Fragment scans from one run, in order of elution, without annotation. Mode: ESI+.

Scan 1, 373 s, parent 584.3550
-----
(178.0844,6)
(187.0382,6)
(305.1549,6)
(339.4171,6)
(368.0038,6)
(368.2056,6)
(374.4457,7)
(387.1799,7)
(412.8019,6)
(429.7614,7)
(441.3954,7)
(448.5237,7)
(479.6761,7)
(481.1374,6)
(481.2547,13)
(482.2639,15)
(483.2701,6)
(525.2829,100)
(526.2886,29)
(527.3027,10)
(529.2980,6)
(562.3741,8)
-----

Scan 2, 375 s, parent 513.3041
-----
(99.0792,4)
(104.1139,6)
(121.1006,4)
(124.1218,4)
(131.0837,4)
(147.1157,4)
(158.0387,3)
(184.0771,7)
(195.0676,4)
(237.2241,3)
(261.2274,4)
(325.0169,5)
(330.2330,4)
(334.9077,4)
(347.2014,4)
(354.1594,4)
(384.8535,5)
(390.1148,4)
(435.8977,4)
(453.2739,4)
(507.2248,4)
(513.3062,100)
-----

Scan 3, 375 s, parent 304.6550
-----
(96.0889,22)
(104.1068,53)
(112.9900,39)
(118.9181,29)
(130.0307,24)
(131.0027,28)
(136.9286,60)
(139.0298,22)
(158.0365,21)
(158.0636,21)
(184.0730,100)
(192.9578,39)
(211.9778,22)
(216.0590,21)
(224.1042,21)
(228.9788,43)
(240.0966,34)
(242.9225,32)
(244.9149,22)
(248.1083,21)
(266.1144,31)
(296.0540,23)
-----

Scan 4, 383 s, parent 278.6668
-----
(104.1077,26)
(112.9902,13)
(136.9307,100)
(139.0299,12)
(154.9437,68)
(162.9478,27)
(172.9521,17)
(178.0977,12)
(180.9622,13)
(184.0733,27)
(190.9603,19)
(192.9550,35)
(209.0982,14)
(210.9681,23)
(212.2033,13)
(228.9184,13)
(231.9387,14)
(242.9267,13)
(244.9151,23)
(255.1256,18)
(262.9382,18)
(270.1611,13)
-----

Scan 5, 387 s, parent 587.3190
-----
(121.1050,5)
(140.9561,4)
(184.0752,5)
(199.0319,4)
(263.1352,5)
(302.1449,7)
(306.9830,5)
(309.1242,5)
(331.2502,6)
(382.8416,5)
(389.2545,4)
(389.3134,4)
(402.8470,4)
(405.2859,6)
(460.2538,5)
(462.8191,4)
(468.5396,5)
(489.2828,5)
(493.7745,5)
(497.8337,5)
(512.8746,5)
(587.3192,100)
-----

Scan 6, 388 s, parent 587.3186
-----
(106.0355,11)
(133.0873,14)
(135.0529,12)
(239.1652,9)
(262.0256,11)
(279.1086,14)
(300.1277,12)
(303.2562,9)
(401.0552,12)
(404.8464,12)
(405.2970,10)
(416.8512,10)
(445.1077,15)
(449.1308,10)
(452.9814,11)
(463.7869,9)
(502.7924,13)
(523.7894,10)
(524.1857,13)
(535.1554,11)
(551.9328,11)
(587.3174,100)
-----

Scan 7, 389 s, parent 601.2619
-----
(158.9556,9)
(159.0058,11)
(207.1400,10)
(219.0738,12)
(226.9525,9)
(232.9702,11)
(242.9721,10)
(347.2123,10)
(362.8487,10)
(371.2407,8)
(373.2296,11)
(401.8248,12)
(413.1658,10)
(415.8482,8)
(443.2454,8)
(457.2355,11)
(490.5599,12)
(508.7900,8)
(514.5117,11)
(539.2469,10)
(598.2435,14)
(601.2592,100)
-----

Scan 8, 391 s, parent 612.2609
-----
(175.1539,8)
(297.2558,7)
(316.9552,7)
(320.9823,7)
(371.2336,12)
(387.1252,8)
(427.2814,7)
(504.0116,9)
(507.2190,100)
(507.3234,8)
(507.7261,9)
(508.2232,18)
(509.2193,19)
(510.6549,8)
(510.9023,7)
(516.7534,8)
(525.2324,62)
(526.2354,22)
(527.2385,20)
(544.2081,7)
(559.2981,9)
(610.3652,7)
-----

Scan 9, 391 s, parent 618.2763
-----
(119.0897,14)
(133.0988,13)
(203.1834,12)
(214.9898,15)
(216.9839,40)
(217.1956,14)
(251.0261,11)
(266.0032,10)
(270.0532,12)
(427.8905,12)
(443.3084,11)
(452.8333,13)
(503.1363,16)
(504.8117,11)
(511.2145,14)
(512.1987,14)
(513.2368,28)
(514.2434,26)
(516.2197,13)
(531.2426,100)
(532.2488,35)
(541.8290,14)
-----

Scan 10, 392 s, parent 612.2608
-----
(264.1302,12)
(282.0253,17)
(299.0460,14)
(310.2096,15)
(335.0421,11)
(335.2207,15)
(371.2287,13)
(372.2364,16)
(452.8075,12)
(507.2236,100)
(508.2285,23)
(525.2298,85)
(526.2276,19)
(527.2428,11)
(530.8637,14)
(544.7836,15)
(546.7689,14)
(551.2922,12)
(554.7415,16)
(575.3622,13)
(604.5179,15)
(612.2690,14)
-----

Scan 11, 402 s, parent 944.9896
-----
(107.9645,100)
(269.2165,78)
(291.2202,43)
(475.3403,39)
(605.3847,55)
(621.3987,44)
(707.3225,90)
(729.6201,50)
(738.6685,41)
(752.6404,48)
(756.5056,63)
(775.7023,51)
(786.1915,72)
(807.7148,79)
(820.7078,52)
(823.7609,77)
(848.9290,61)
(865.9747,45)
(867.9084,32)
(899.6072,65)
(935.1032,39)
(944.9951,95)
-----

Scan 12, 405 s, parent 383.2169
-----
(159.0460,11)
(188.9182,12)
(214.9167,15)
(229.0500,15)
(234.9489,11)
(243.0559,19)
(243.0776,14)
(245.0955,17)
(253.0808,18)
(262.8961,11)
(275.0971,14)
(296.8269,15)
(309.8803,16)
(320.8574,13)
(324.3259,100)
(325.3298,28)
(327.8682,11)
(331.2209,15)
(336.3769,13)
(338.8599,13)
(352.0313,11)
(367.1947,12)
-----

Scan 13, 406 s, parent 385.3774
-----
(98.9741,12)
(113.9661,14)
(140.1443,15)
(172.1170,15)
(194.9008,14)
(199.0233,13)
(221.0134,13)
(226.0508,15)
(237.0094,14)
(240.1727,18)
(242.9628,12)
(256.9156,12)
(270.3311,14)
(271.0875,15)
(294.8996,12)
(310.9286,14)
(319.0276,12)
(324.3244,100)
(324.3855,15)
(325.3289,53)
(326.3384,13)
(359.2334,12)
-----

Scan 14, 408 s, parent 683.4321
-----
(134.9996,16)
(158.9706,30)
(184.0696,15)
(238.9466,18)
(240.9195,19)
(301.1455,22)
(341.2010,22)
(357.1621,14)
(369.2323,14)
(371.1714,16)
(375.2005,14)
(375.2584,17)
(377.2774,19)
(393.1887,14)
(418.1929,16)
(443.2618,16)
(560.2769,22)
(578.7803,14)
(622.0630,16)
(635.0809,19)
(663.1239,14)
(683.4309,100)
-----

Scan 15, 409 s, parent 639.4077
-----
(184.0709,9)
(196.1222,8)
(219.0942,8)
(325.1707,7)
(335.2313,9)
(383.1602,8)
(433.3370,6)
(452.1340,7)
(458.0396,8)
(476.1730,9)
(484.7975,8)
(497.1713,6)
(503.1220,8)
(508.7984,8)
(512.2564,6)
(551.2730,10)
(555.1301,7)
(577.3397,12)
(636.2295,10)
(637.4349,8)
(637.5203,8)
(639.4036,100)
-----

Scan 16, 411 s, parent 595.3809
-----
(105.0724,9)
(171.1002,11)
(189.0139,9)
(189.9865,9)
(251.2372,8)
(285.1556,9)
(350.2411,7)
(374.2760,8)
(388.1358,7)
(412.2155,8)
(412.2923,7)
(441.3450,7)
(462.1295,7)
(473.3028,6)
(473.3424,7)
(479.2705,7)
(491.2476,6)
(510.8524,9)
(539.0757,8)
(592.2595,8)
(593.3207,11)
(595.3807,100)
-----

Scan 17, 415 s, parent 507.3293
-----
(137.0586,12)
(158.9607,7)
(179.1457,8)
(184.0184,11)
(259.2304,7)
(363.2128,8)
(368.8939,8)
(368.9856,9)
(371.1641,8)
(376.8797,8)
(377.8076,13)
(381.2000,11)
(383.0440,9)
(390.8344,8)
(417.1277,9)
(422.8418,9)
(426.9523,7)
(445.7799,10)
(455.1570,7)
(492.6870,12)
(504.3646,8)
(507.3288,100)
-----

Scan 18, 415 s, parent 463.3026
-----
(142.0260,8)
(156.0770,9)
(199.1442,8)
(205.0829,7)
(229.9546,10)
(242.9226,8)
(264.0980,7)
(267.1079,6)
(293.1764,9)
(319.1557,7)
(326.8709,6)
(337.1622,7)
(346.8862,10)
(365.1498,7)
(378.8372,6)
(379.2053,7)
(380.8969,8)
(407.0721,9)
(412.8343,7)
(420.1777,7)
(421.1655,7)
(463.3023,100)
-----

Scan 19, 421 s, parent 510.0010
-----
(104.1080,100)
(107.9667,36)
(236.9700,40)
(265.1569,48)
(291.1662,38)
(326.2419,39)
(340.2833,35)
(370.8769,46)
(376.2492,54)
(383.6990,51)
(399.2244,35)
(410.7750,48)
(428.7599,42)
(433.8147,42)
(448.8783,38)
(451.2977,53)
(460.8135,48)
(493.0012,51)
(493.1559,35)
(507.3296,52)
(507.4897,48)
(508.3726,53)
-----

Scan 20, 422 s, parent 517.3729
-----
(116.0729,12)
(135.0045,11)
(148.9755,10)
(239.1378,9)
(252.9027,8)
(266.9000,11)
(331.7902,8)
(341.1833,9)
(347.1682,9)
(348.0216,12)
(349.2814,11)
(383.8432,12)
(386.1784,10)
(387.2234,8)
(400.3067,10)
(404.8188,8)
(404.8469,10)
(422.1548,10)
(424.7841,9)
(428.8217,15)
(499.3182,9)
(517.3685,100)
-----

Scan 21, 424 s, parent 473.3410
-----
(140.1421,9)
(179.1405,12)
(200.0581,10)
(201.0643,9)
(209.0723,11)
(225.0826,12)
(232.9218,11)
(242.9196,9)
(263.1223,9)
(284.0446,10)
(286.1314,10)
(316.8880,11)
(331.2683,9)
(339.2999,12)
(346.8752,9)
(388.8737,11)
(440.8481,11)
(445.2298,11)
(447.8667,10)
(453.9437,9)
(471.3786,12)
(473.3450,100)
-----

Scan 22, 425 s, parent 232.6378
-----
(109.0300,12)
(122.0683,12)
(123.0778,13)
(158.9280,14)
(168.1273,13)
(169.0834,12)
(175.0770,13)
(179.1444,30)
(183.9104,11)
(184.0927,24)
(187.1525,15)
(191.9447,12)
(193.0995,100)
(194.1014,23)
(194.8901,14)
(195.0925,12)
(195.9106,11)
(209.0972,24)
(221.1265,32)
(227.1013,12)
(229.1976,13)
(230.1321,13)
-----

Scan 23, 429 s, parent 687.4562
-----
(103.0565,29)
(177.1137,15)
(281.9086,15)
(305.1794,17)
(332.9402,13)
(353.2087,16)
(355.2245,100)
(356.2223,30)
(358.2536,14)
(375.2472,15)
(440.8605,16)
(441.2910,17)
(442.9104,21)
(520.3428,15)
(528.8073,14)
(548.8002,12)
(582.7762,16)
(586.8382,13)
(601.2639,21)
(608.7339,13)
(640.7364,15)
(685.4283,13)
-----

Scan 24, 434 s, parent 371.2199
-----
(121.0327,17)
(121.0655,12)
(123.0797,12)
(138.0600,17)
(143.0957,16)
(153.0572,13)
(164.0825,15)
(217.0314,12)
(219.1122,16)
(236.8901,15)
(245.1130,100)
(260.1541,13)
(262.8801,13)
(265.1761,13)
(266.8933,15)
(284.8568,13)
(311.2974,13)
(321.8958,21)
(323.0215,18)
(323.2433,17)
(324.3284,13)
(354.1444,14)
-----

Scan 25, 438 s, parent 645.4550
-----
(104.1106,28)
(107.0834,32)
(132.1018,32)
(187.1418,36)
(288.9323,26)
(334.8895,20)
(393.8660,26)
(393.8936,23)
(402.8549,27)
(412.1230,29)
(478.8310,28)
(534.7690,20)
(586.7322,21)
(591.7177,29)
(596.1168,25)
(605.1694,21)
(620.8036,23)
(626.7634,22)
(631.1806,22)
(640.2630,20)
(643.9141,30)
(645.4511,100)
-----

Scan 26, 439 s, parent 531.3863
-----
(153.0547,10)
(191.0168,9)
(201.0783,10)
(206.9940,7)
(284.9072,9)
(305.1828,7)
(329.2174,9)
(330.8916,9)
(336.8737,11)
(338.1277,10)
(340.9956,14)
(348.8350,7)
(353.2100,8)
(400.8720,7)
(415.1668,9)
(418.8367,9)
(420.0105,8)
(432.1702,8)
(472.8401,11)
(473.2989,10)
(529.4162,10)
(531.3885,100)
-----

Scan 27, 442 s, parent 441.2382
-----
(105.0706,55)
(163.1433,48)
(175.0382,57)
(222.0771,65)
(260.8900,41)
(287.1086,51)
(292.1416,76)
(298.9123,55)
(301.1357,41)
(317.2886,56)
(318.8610,44)
(325.2899,100)
(326.8820,41)
(330.8484,45)
(341.2311,52)
(372.8957,45)
(379.1979,51)
(409.2248,54)
(410.2387,60)
(421.1904,56)
(437.1788,56)
(439.2327,49)
-----

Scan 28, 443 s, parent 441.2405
-----
(131.0883,49)
(134.1110,60)
(149.0508,50)
(189.1619,64)
(226.9496,58)
(242.8948,54)
(255.2343,57)
(258.9358,47)
(292.8733,58)
(337.2136,47)
(345.0872,44)
(345.8529,47)
(358.8831,59)
(360.8387,60)
(372.1695,43)
(372.7994,63)
(383.1571,51)
(386.9766,51)
(390.1424,78)
(400.1552,51)
(419.1749,100)
(439.3618,46)
-----

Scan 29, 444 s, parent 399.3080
-----
(106.0724,21)
(122.1035,13)
(135.0043,11)
(149.0701,15)
(165.0449,14)
(173.0478,9)
(181.0901,10)
(194.9382,14)
(210.0287,13)
(228.9145,10)
(250.9818,11)
(269.0760,15)
(287.1218,17)
(296.8715,12)
(298.9084,10)
(308.8582,10)
(312.9287,14)
(314.8892,15)
(328.1205,13)
(341.2564,18)
(366.8630,12)
(399.3062,100)
-----

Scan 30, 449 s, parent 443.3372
-----
(182.0878,16)
(204.9403,11)
(230.9183,17)
(256.9092,15)
(260.8832,15)
(272.9322,13)
(291.0945,17)
(295.0945,17)
(296.0834,21)
(314.8842,15)
(323.1216,20)
(327.8899,15)
(336.8625,26)
(344.8467,13)
(354.8600,14)
(363.1634,14)
(394.8459,19)
(414.8626,12)
(415.2072,13)
(425.1652,18)
(425.2145,14)
(443.3377,100)
-----

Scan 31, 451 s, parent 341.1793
-----
(91.0540,14)
(97.9650,13)
(110.9747,14)
(111.9821,24)
(112.9896,12)
(159.0368,12)
(163.0439,16)
(165.0204,15)
(166.0270,13)
(171.0334,16)
(183.0295,18)
(184.0400,14)
(185.0457,12)
(189.0444,12)
(193.0531,26)
(205.0574,14)
(211.0648,13)
(223.0650,22)
(251.0948,29)
(283.0959,12)
(305.1409,12)
(341.1803,100)
-----

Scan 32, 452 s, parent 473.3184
-----
(93.0696,7)
(107.0812,7)
(109.0986,7)
(119.0831,7)
(123.0465,7)
(129.0657,7)
(135.1164,12)
(161.1334,12)
(177.1282,7)
(189.1672,7)
(203.1776,7)
(229.1554,8)
(261.1854,8)
(303.2338,11)
(338.0287,7)
(340.1873,7)
(341.1786,100)
(342.1851,16)
(347.1948,11)
(359.1847,17)
(384.8727,7)
(442.9897,7)
-----

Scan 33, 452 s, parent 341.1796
-----
(97.9690,38)
(98.9762,15)
(111.9840,14)
(135.1131,17)
(137.0260,15)
(142.9954,17)
(165.0245,14)
(171.1212,15)
(183.0273,34)
(184.0400,23)
(197.0468,15)
(201.0980,15)
(205.0558,30)
(207.0684,18)
(233.0871,20)
(242.0857,15)
(244.1182,17)
(245.0489,14)
(247.1050,15)
(247.9015,16)
(290.9316,15)
(341.1781,100)
-----

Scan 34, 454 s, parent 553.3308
-----
(105.0701,52)
(129.0698,47)
(131.0863,62)
(145.1016,42)
(149.0948,46)
(157.1009,45)
(159.1164,41)
(169.1018,58)
(171.1184,52)
(183.1164,39)
(195.1177,66)
(196.1250,68)
(197.1313,72)
(199.1457,43)
(207.1181,42)
(211.1489,100)
(215.1051,40)
(223.1472,68)
(235.1485,71)
(237.1653,67)
(277.1953,40)
(553.3342,55)
-----

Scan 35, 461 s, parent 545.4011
-----
(132.9862,10)
(189.0742,16)
(219.1739,12)
(243.1148,10)
(258.9708,11)
(298.1691,11)
(316.0875,9)
(323.8947,11)
(331.2028,12)
(343.1302,15)
(347.2234,13)
(350.2114,10)
(350.9679,11)
(354.8787,9)
(360.2111,10)
(364.8606,9)
(469.8066,13)
(472.8311,13)
(476.8252,9)
(498.2286,9)
(505.1647,11)
(545.3996,100)
-----

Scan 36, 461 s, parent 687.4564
-----
(278.9190,14)
(288.9254,13)
(331.0833,10)
(353.3058,16)
(355.2214,100)
(356.2311,14)
(359.2599,12)
(378.3414,12)
(380.3337,13)
(403.2981,17)
(416.8186,15)
(418.8771,15)
(472.3984,15)
(478.1385,13)
(508.7810,12)
(536.7863,14)
(538.8079,17)
(549.4341,14)
(554.8494,11)
(560.8049,10)
(613.7720,11)
(629.4164,17)
-----

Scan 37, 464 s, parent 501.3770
-----
(98.9762,9)
(104.1058,13)
(158.9658,27)
(201.9655,11)
(300.9250,11)
(306.8645,14)
(310.8623,15)
(325.9003,11)
(326.1913,11)
(334.8786,14)
(348.8611,9)
(360.8803,9)
(366.8557,9)
(371.2256,10)
(378.9188,12)
(436.8333,10)
(439.1949,11)
(442.7891,9)
(453.9310,11)
(471.9967,18)
(484.7897,14)
(501.3769,100)
-----

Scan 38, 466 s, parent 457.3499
-----
(126.0294,10)
(129.0538,24)
(137.0611,15)
(194.1183,11)
(257.0754,13)
(262.1547,12)
(267.1699,13)
(313.1965,8)
(318.8396,10)
(327.8830,11)
(331.2254,12)
(335.8810,16)
(341.2420,14)
(346.8456,8)
(362.8907,14)
(364.8534,9)
(389.1721,9)
(407.8396,10)
(452.2112,12)
(453.2105,13)
(455.2167,10)
(457.3504,100)
-----

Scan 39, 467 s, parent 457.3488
-----
(149.1626,17)
(179.1405,14)
(195.0177,18)
(220.9337,18)
(242.9165,19)
(274.9121,20)
(276.9286,16)
(277.2069,20)
(286.1786,18)
(294.8863,19)
(300.8905,14)
(303.8841,15)
(313.2107,12)
(331.2050,12)
(341.1685,13)
(365.8615,13)
(369.2497,12)
(372.1849,20)
(433.1911,21)
(435.2126,24)
(455.1658,13)
(457.3505,100)
-----

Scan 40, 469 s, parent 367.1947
-----
(111.0131,18)
(111.9840,16)
(116.9815,15)
(131.0130,16)
(152.0149,16)
(163.0426,16)
(165.0219,16)
(168.9360,17)
(169.0524,15)
(171.0325,18)
(219.0767,21)
(221.0726,16)
(230.0631,23)
(259.1150,16)
(289.1102,19)
(316.1237,16)
(319.8920,16)
(324.3302,25)
(327.2162,16)
(351.2177,15)
(365.1877,16)
(367.1945,100)
-----

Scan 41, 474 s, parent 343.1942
-----
(105.0017,34)
(111.9805,21)
(132.9954,16)
(137.0609,16)
(153.0256,30)
(158.0361,16)
(171.1211,16)
(174.1465,18)
(183.0320,41)
(184.0356,18)
(193.0500,19)
(199.0654,17)
(201.0443,25)
(225.0756,17)
(229.0705,17)
(241.0853,22)
(245.0852,20)
(250.1092,17)
(253.1114,16)
(263.0949,23)
(281.1108,16)
(343.1946,100)
-----

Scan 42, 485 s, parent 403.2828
-----
(133.0507,11)
(179.1511,12)
(181.0180,14)
(192.1104,11)
(202.9142,11)
(256.8871,9)
(273.1561,9)
(276.0054,11)
(284.2560,12)
(307.2330,18)
(314.9425,13)
(334.8496,12)
(340.3640,10)
(343.2007,11)
(362.8187,13)
(363.2931,25)
(364.3001,10)
(385.1945,12)
(385.2704,100)
(386.2772,25)
(401.2748,9)
(403.2845,35)
-----

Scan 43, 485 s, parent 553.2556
-----
(135.0068,10)
(172.0650,9)
(196.9401,10)
(197.1161,10)
(216.9319,9)
(234.1597,12)
(251.0704,8)
(265.9287,10)
(384.2371,14)
(385.2701,16)
(403.2770,14)
(405.3115,9)
(411.8202,9)
(418.8695,10)
(428.8628,9)
(441.3173,10)
(452.7997,9)
(457.8234,8)
(475.7703,9)
(512.1450,10)
(550.6249,9)
(553.2546,100)
-----

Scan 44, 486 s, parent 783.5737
-----
(166.9348,8)
(184.0752,10)
(226.9526,8)
(288.9155,7)
(293.1697,11)
(385.2754,7)
(388.2775,8)
(403.2828,100)
(404.1823,10)
(404.2826,21)
(405.2856,7)
(424.3329,7)
(531.7910,7)
(534.8336,7)
(554.2688,10)
(601.2299,9)
(648.5030,10)
(664.7659,10)
(674.7889,7)
(675.8077,14)
(679.5275,7)
(694.7240,11)
-----

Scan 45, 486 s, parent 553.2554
-----
(144.0780,12)
(162.9424,8)
(169.0992,8)
(173.1448,9)
(211.1523,11)
(232.9370,7)
(262.9351,8)
(273.1133,8)
(278.8994,10)
(295.2555,7)
(305.1342,8)
(386.2761,9)
(394.7790,9)
(403.2786,11)
(404.8588,9)
(419.1809,9)
(425.9086,9)
(446.1752,7)
(449.2366,8)
(550.6270,11)
(551.3152,8)
(553.2570,100)
-----

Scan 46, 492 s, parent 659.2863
-----
(128.9504,2)
(135.0089,3)
(210.1352,4)
(249.1186,3)
(276.9381,3)
(326.8885,2)
(337.0961,4)
(383.2657,4)
(410.8791,4)
(431.2724,3)
(432.8444,2)
(434.9877,3)
(448.2957,3)
(454.9019,2)
(475.1316,3)
(511.7838,3)
(524.1534,3)
(550.7688,3)
(570.7551,3)
(582.7900,3)
(583.2465,6)
(659.2849,100)
-----

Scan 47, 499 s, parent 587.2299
-----
(159.9810,10)
(217.1046,10)
(233.0796,8)
(240.2405,10)
(273.1953,9)
(301.2044,9)
(329.2679,10)
(384.8376,10)
(406.8229,9)
(451.1744,9)
(483.2146,10)
(484.2253,25)
(485.0960,11)
(493.8183,11)
(503.2610,9)
(527.1906,10)
(541.2313,9)
(543.2375,19)
(543.3678,9)
(544.2334,16)
(545.2343,9)
(587.2268,100)
-----

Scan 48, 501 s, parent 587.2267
-----
(226.9463,8)
(227.9518,8)
(262.9283,11)
(294.9439,11)
(313.1997,9)
(357.1955,12)
(397.2299,9)
(404.1617,13)
(407.9274,8)
(483.2041,9)
(499.2017,9)
(504.7620,9)
(511.2077,8)
(516.2418,10)
(527.2072,15)
(541.2125,8)
(543.2499,16)
(544.2286,9)
(559.1987,10)
(584.9011,11)
(585.3151,10)
(587.2288,100)
-----

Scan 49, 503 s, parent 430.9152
-----
(158.9639,13)
(160.9718,15)
(226.9501,100)
(244.9647,15)
(265.1436,20)
(298.9188,12)
(301.2076,13)
(311.2961,33)
(314.9104,10)
(355.2462,11)
(363.8843,10)
(371.1754,15)
(371.2360,16)
(385.8426,18)
(389.2385,9)
(392.8710,17)
(405.1628,12)
(411.2811,25)
(412.2903,15)
(428.1826,13)
(428.3020,11)
(429.3199,30)
-----

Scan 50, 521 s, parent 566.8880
-----
(134.9996,18)
(158.9605,15)
(195.1007,19)
(200.9524,15)
(209.0748,13)
(216.9285,16)
(225.0792,20)
(226.9520,100)
(237.1104,18)
(275.8924,14)
(279.1515,13)
(301.8849,20)
(331.9019,12)
(346.9376,16)
(390.8614,13)
(406.8466,14)
(431.2020,18)
(510.1416,15)
(519.3301,13)
(528.1614,14)
(564.3447,19)
(565.3427,34)
-----

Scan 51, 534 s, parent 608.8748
-----
(135.0073,25)
(158.9686,14)
(200.9515,100)
(201.9614,19)
(226.9140,15)
(226.9596,12)
(249.1759,14)
(250.1696,19)
(262.9161,13)
(288.8889,13)
(294.8935,17)
(336.9297,17)
(337.1008,11)
(353.2019,12)
(360.8830,15)
(376.2471,13)
(378.9155,18)
(496.9601,11)
(508.7732,11)
(563.2078,14)
(563.2549,20)
(606.4490,14)
-----

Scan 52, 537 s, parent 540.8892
-----
(135.0090,8)
(143.1024,14)
(158.9632,16)
(160.9718,15)
(200.9528,100)
(215.1064,12)
(220.9217,7)
(270.9761,10)
(276.9482,12)
(336.9319,15)
(374.7075,9)
(380.8268,8)
(390.2954,10)
(413.1536,9)
(415.8643,9)
(421.2307,19)
(444.2682,12)
(466.4953,14)
(472.3336,10)
(498.3574,11)
(500.4700,8)
(509.3018,11)
-----

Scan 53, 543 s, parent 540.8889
-----
(129.9877,38)
(132.9840,21)
(135.0021,17)
(158.9682,16)
(171.1029,16)
(175.9555,13)
(200.9511,100)
(202.9622,12)
(224.9093,13)
(226.9511,15)
(227.9490,12)
(229.9063,13)
(265.9512,13)
(323.8590,18)
(385.8692,19)
(444.7929,16)
(451.4959,14)
(502.3731,12)
(526.0100,17)
(537.6307,13)
(538.2908,15)
(539.2609,12)
-----

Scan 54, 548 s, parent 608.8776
-----
(135.0006,34)
(137.0632,15)
(200.9510,100)
(201.9511,17)
(218.9647,16)
(226.9553,13)
(249.8920,16)
(266.9711,20)
(270.9432,14)
(281.1503,17)
(298.9083,13)
(303.8940,25)
(336.9309,47)
(360.8572,13)
(361.2618,17)
(393.2220,18)
(419.1948,15)
(426.2162,15)
(443.8362,20)
(518.7772,13)
(564.3497,15)
(576.3937,14)
-----

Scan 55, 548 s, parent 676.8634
-----
(123.0376,21)
(135.0043,13)
(141.1474,13)
(200.9519,100)
(226.9543,13)
(227.1311,19)
(238.9282,12)
(243.9346,18)
(304.9844,16)
(314.1302,11)
(336.9237,14)
(336.9647,16)
(403.8498,11)
(404.9174,19)
(452.8413,11)
(458.8375,13)
(472.9175,15)
(514.8004,13)
(516.8491,15)
(548.8043,14)
(574.3983,13)
(575.7489,12)
-----

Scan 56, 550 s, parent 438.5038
-----
(107.9687,15)
(168.0784,20)
(175.0342,13)
(185.8914,14)
(214.0162,21)
(226.9406,12)
(233.0706,10)
(240.9136,12)
(242.2871,14)
(243.1025,5)
(266.2922,17)
(267.0266,11)
(356.1022,10)
(371.1718,19)
(379.0891,11)
(406.2213,19)
(427.7464,7)
(434.9259,12)
(436.4671,12)
(438.5021,100)
-----

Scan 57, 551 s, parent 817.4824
-----
(197.9718,13)
(200.9558,13)
(226.9510,21)
(263.1219,10)
(270.9832,11)
(360.3205,10)
(404.9103,11)
(406.9232,12)
(411.8842,10)
(412.1832,10)
(460.8469,13)
(515.2249,9)
(515.2627,12)
(519.2397,12)
(543.3073,11)
(546.8293,9)
(612.4561,9)
(615.1581,10)
(617.8165,12)
(755.4981,13)
(759.5515,9)
(817.4823,100)
-----

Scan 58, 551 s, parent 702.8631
-----
(158.9606,11)
(226.7755,10)
(226.9509,100)
(227.9506,17)
(262.9218,10)
(291.9030,12)
(292.2534,10)
(294.9377,22)
(337.1547,10)
(353.2682,10)
(362.3056,10)
(362.3300,13)
(362.9230,26)
(363.1708,11)
(363.9449,12)
(395.1700,14)
(421.9007,11)
(430.9175,23)
(432.9314,10)
(520.8281,13)
(653.3257,11)
(658.5502,11)
-----

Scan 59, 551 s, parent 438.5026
-----
(99.1167,10)
(158.9681,8)
(186.2333,9)
(214.2607,11)
(244.2051,7)
(249.1532,9)
(270.3071,8)
(271.3102,10)
(301.2146,10)
(302.2102,7)
(371.1676,20)
(383.2735,6)
(420.2957,6)
(434.4691,3)
(438.5022,100)
-----

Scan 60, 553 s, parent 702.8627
-----
(135.0019,16)
(158.9640,22)
(179.0628,17)
(200.9581,19)
(226.9504,100)
(227.9516,15)
(242.9222,14)
(277.1367,16)
(294.9361,14)
(361.0686,11)
(362.9286,66)
(371.2555,12)
(403.1978,16)
(417.2896,11)
(430.9044,23)
(462.8653,18)
(499.2725,12)
(519.8199,13)
(544.8620,16)
(546.3868,12)
(576.8568,16)
(583.8567,15)
-----

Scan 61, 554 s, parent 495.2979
-----
(109.1048,6)
(146.9996,4)
(158.9642,18)
(172.1195,5)
(184.8859,8)
(200.9567,7)
(220.9310,6)
(225.9340,5)
(226.9539,12)
(247.9169,5)
(289.9274,5)
(330.8984,3)
(353.1260,4)
(357.1503,6)
(398.8777,5)
(408.8806,4)
(409.2348,6)
(452.7481,4)
(482.8235,4)
(490.8109,4)
(492.2979,4)
(495.2993,100)
-----

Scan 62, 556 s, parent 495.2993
-----
(112.9252,9)
(138.0318,16)
(151.1156,14)
(158.9591,15)
(174.9562,11)
(209.0721,13)
(218.9205,13)
(220.9330,15)
(221.9373,10)
(226.9530,34)
(252.8865,19)
(290.9279,15)
(292.0288,14)
(293.6943,10)
(332.8926,12)
(334.8636,17)
(363.2201,11)
(429.2785,13)
(448.1441,10)
(448.4306,12)
(450.2616,10)
(495.3002,100)
-----

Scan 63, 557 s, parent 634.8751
-----
(135.0043,13)
(158.9671,23)
(208.9483,16)
(219.1797,13)
(226.9536,100)
(227.9578,11)
(230.9937,11)
(277.1568,9)
(294.9267,9)
(295.9462,12)
(305.0539,10)
(310.9320,13)
(355.2760,10)
(362.9265,12)
(404.2858,10)
(430.9005,15)
(458.8410,10)
(460.8383,13)
(496.8433,15)
(588.8111,12)
(599.4395,14)
(630.7950,11)
-----

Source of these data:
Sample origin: Acropora yongei
Instrument: maXis
Study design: Acropora yongei corals were examined for changes in platelet-activating factor (PAF) and related lipids under tissue growth, shading versus higher UV light, and competitive interactions.
Preparation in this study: Coral tissue extracted in 70% methanol, amitriptyline standard added, methanol blanks on 96-well plates; UPLC C18 with maXis Q-TOF, positive ESI, data-dependent MS/MS.
Run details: extract: 70% methanol; material: coral tissue extract; method: C18 UPLC, positive ESI, maXis Q-TOF
Study: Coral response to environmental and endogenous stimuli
